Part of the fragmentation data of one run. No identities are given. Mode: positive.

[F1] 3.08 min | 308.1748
peak_mz|relative abundance
291.1772|11
290.2536|7
277.2831|3
276.2314|6
248.0610|8
226.0960|3
218.0979|53
176.0567|100
171.7903|3
171.0871|75
168.0569|3
129.0584|61
102.1012|12
101.0319|4

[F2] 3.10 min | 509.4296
peak_mz|relative abundance
491.1511|2
479.4356|3
478.3285|29
357.2112|3
356.2681|100
154.0482|24
123.0540|4

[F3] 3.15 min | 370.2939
peak_mz|relative abundance
353.2674|4
352.1829|4
339.1883|7
217.0576|8
204.1234|2
198.9450|23
175.1541|2
161.0794|3
154.1209|31
123.0074|100
121.0889|3
98.0710|7
95.0894|5
81.0733|14

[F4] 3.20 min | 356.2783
peak_mz|relative abundance
338.1545|37
313.1384|9
311.3249|6
217.0848|9
200.0948|5
199.1894|30
192.9820|5
185.0933|8
166.8250|5
154.1659|22
139.9867|93
124.0474|5
123.0884|100
81.0780|21

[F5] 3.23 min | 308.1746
peak_mz|relative abundance
290.3369|21
276.0928|6
263.0906|15
248.0466|14
234.9513|8
218.0934|84
208.2259|6
175.9471|100
171.0568|67
159.1779|7
133.0669|8
128.9934|59
102.1285|22
98.9980|4

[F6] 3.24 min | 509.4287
peak_mz|relative abundance
491.3478|5
478.3046|32
451.0074|3
448.8747|3
357.3033|5
356.2110|100
154.8421|3
154.0099|32
123.0411|3

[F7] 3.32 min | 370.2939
peak_mz|relative abundance
339.3017|9
289.2854|8
286.8786|2
257.2798|2
217.2288|5
199.1126|36
161.1834|2
154.0981|46
135.1413|2
123.0752|100
109.1044|3
98.0334|13
95.0753|4
78.9662|3

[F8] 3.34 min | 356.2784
peak_mz|relative abundance
339.2242|8
338.3652|22
311.3553|5
310.7377|4
298.1189|6
297.1028|5
286.1459|20
270.9829|6
250.1907|7
199.1823|23
154.0719|22
140.0222|67
123.0572|100
81.0932|14

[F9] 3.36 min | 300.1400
peak_mz|relative abundance
283.1646|100
271.9800|3
269.1669|7
268.1252|3
257.0032|3
241.2521|3
240.0407|4
216.9396|4
200.1270|4
182.0031|4
154.1254|2
131.9984|4
123.1269|20
112.0846|2

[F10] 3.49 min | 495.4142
peak_mz|relative abundance
477.1525|33
464.3812|43
439.1958|23
437.0586|8
435.1504|19
412.9866|13
409.9452|10
357.0814|6
356.2301|100
342.2193|77
312.2624|6
154.0959|30
140.0781|97
123.0778|14

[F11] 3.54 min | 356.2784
peak_mz|relative abundance
339.2355|24
338.1094|20
325.3977|16
321.3244|6
310.0290|7
297.9709|4
274.0641|4
217.2778|10
199.1234|14
185.1891|14
154.0743|29
140.0518|76
123.0074|100
81.1075|13

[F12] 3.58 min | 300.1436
peak_mz|relative abundance
283.1072|100
272.0837|11
271.0619|3
265.1870|7
255.1529|4
244.1093|3
242.2066|6
241.1946|8
226.1606|7
214.9207|16
208.0840|7
197.1409|4
159.1275|5
142.0959|6

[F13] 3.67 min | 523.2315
peak_mz|relative abundance
504.5042|100
469.7873|51
433.1580|92
332.6776|52
320.7701|47
312.7943|59
240.2294|62
168.1369|81
145.1519|55
134.1601|47
124.9308|43
111.8693|50

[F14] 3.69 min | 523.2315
peak_mz|relative abundance
506.3769|10
505.2882|30
504.5325|41
491.2215|9
487.0753|16
479.1373|23
465.2124|100
463.8426|9
463.0159|14
451.0194|8
440.9476|8
438.2887|10
289.2500|11
168.1370|13

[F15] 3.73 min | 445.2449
peak_mz|relative abundance
427.2279|22
409.2035|5
399.2599|15
363.0117|3
271.8061|3
271.1671|100
253.1877|8
157.1150|2

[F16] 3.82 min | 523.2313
peak_mz|relative abundance
505.4750|11
504.5539|22
496.5543|4
491.2503|9
488.3307|3
487.2353|8
465.1895|100
463.0761|11
440.8545|8
438.3878|5
405.2314|4
370.1917|5
281.1929|4
265.0318|5

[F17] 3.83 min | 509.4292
peak_mz|relative abundance
491.4162|3
479.3447|3
478.2879|32
357.1747|6
356.2331|100
154.0848|29
123.0932|3

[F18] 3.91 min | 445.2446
peak_mz|relative abundance
429.0145|19
427.2088|100
409.2577|27
401.7325|14
399.1298|21
391.3001|7
387.1417|9
385.0398|13
362.9032|14
359.2482|10
343.2833|8
331.2882|16
321.2693|10
271.1513|44

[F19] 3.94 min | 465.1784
peak_mz|relative abundance
447.2811|4
433.1307|100
409.0887|35
387.1764|63
386.3428|2
377.1883|3
331.2475|6

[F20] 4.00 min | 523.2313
peak_mz|relative abundance
506.1547|5
505.2929|6
504.5181|18
487.3966|3
485.1846|3
480.3034|2
467.1362|4
465.1222|100
463.0852|7
387.2559|2
385.2197|4
348.2345|4
237.2904|2
168.1866|3

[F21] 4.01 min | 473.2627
peak_mz|relative abundance
437.3389|15
409.1742|100
401.2004|8
357.1421|13
280.9429|8
235.1385|11
214.0942|10
137.8635|9
125.9441|8
119.0853|24

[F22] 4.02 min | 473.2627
peak_mz|relative abundance
463.4136|9
456.1982|15
455.0704|100
437.3386|27
428.7419|10
417.1982|8
415.0982|15
413.4395|8
412.7421|17
410.1076|12
409.1873|39
391.0765|10
388.0815|8
377.3448|9

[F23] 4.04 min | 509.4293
peak_mz|relative abundance
491.3937|2
479.3922|4
478.3189|26
357.2410|3
356.2327|100
154.0589|28
123.0741|3

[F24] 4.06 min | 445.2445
peak_mz|relative abundance
436.8704|12
429.1705|51
428.1689|19
427.3185|100
410.3953|14
403.0690|25
401.4632|13
391.4007|14
373.9571|17
363.1256|35
333.1055|20
271.2648|22
269.1845|14
240.9713|17

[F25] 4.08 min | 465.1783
peak_mz|relative abundance
433.1071|100
409.0480|43
387.1403|65
377.0681|3
331.1277|5

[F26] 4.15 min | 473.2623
peak_mz|relative abundance
464.3748|17
455.2385|100
446.9854|20
437.1190|32
417.1480|14
415.0858|37
413.1508|17
409.2488|29
389.1068|17
371.2536|16
357.1781|26
353.3286|14
341.2869|12
247.2895|40

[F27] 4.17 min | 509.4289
peak_mz|relative abundance
491.2083|4
478.3539|26
453.0862|3
357.2644|3
356.2317|100
154.0616|28

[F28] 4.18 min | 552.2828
peak_mz|relative abundance
465.1786|77
434.1151|5
433.1523|100
412.9164|5
409.1153|28
387.1915|70
377.0900|21
332.0428|5
331.1285|44
251.8649|5
225.7945|6
178.9453|4
164.9203|8
159.8396|5

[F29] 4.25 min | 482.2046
peak_mz|relative abundance
459.1104|4
453.0878|8
369.2164|4
345.6979|4
342.2632|27
339.2490|10
262.8465|4
141.1467|6
140.1429|100
107.0635|5
106.8788|5
97.0146|5

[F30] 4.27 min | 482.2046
peak_mz|relative abundance
465.1232|100
464.2027|10
453.1209|4
140.1271|11

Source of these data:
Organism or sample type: Homo sapiens
Mass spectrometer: LTQ Velos ETD
Preparation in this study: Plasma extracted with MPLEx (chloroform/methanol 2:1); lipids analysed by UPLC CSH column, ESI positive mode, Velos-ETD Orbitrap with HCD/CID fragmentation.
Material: blood plasma
Method: LC-MS/MS lipidomics, positive mode
Clinical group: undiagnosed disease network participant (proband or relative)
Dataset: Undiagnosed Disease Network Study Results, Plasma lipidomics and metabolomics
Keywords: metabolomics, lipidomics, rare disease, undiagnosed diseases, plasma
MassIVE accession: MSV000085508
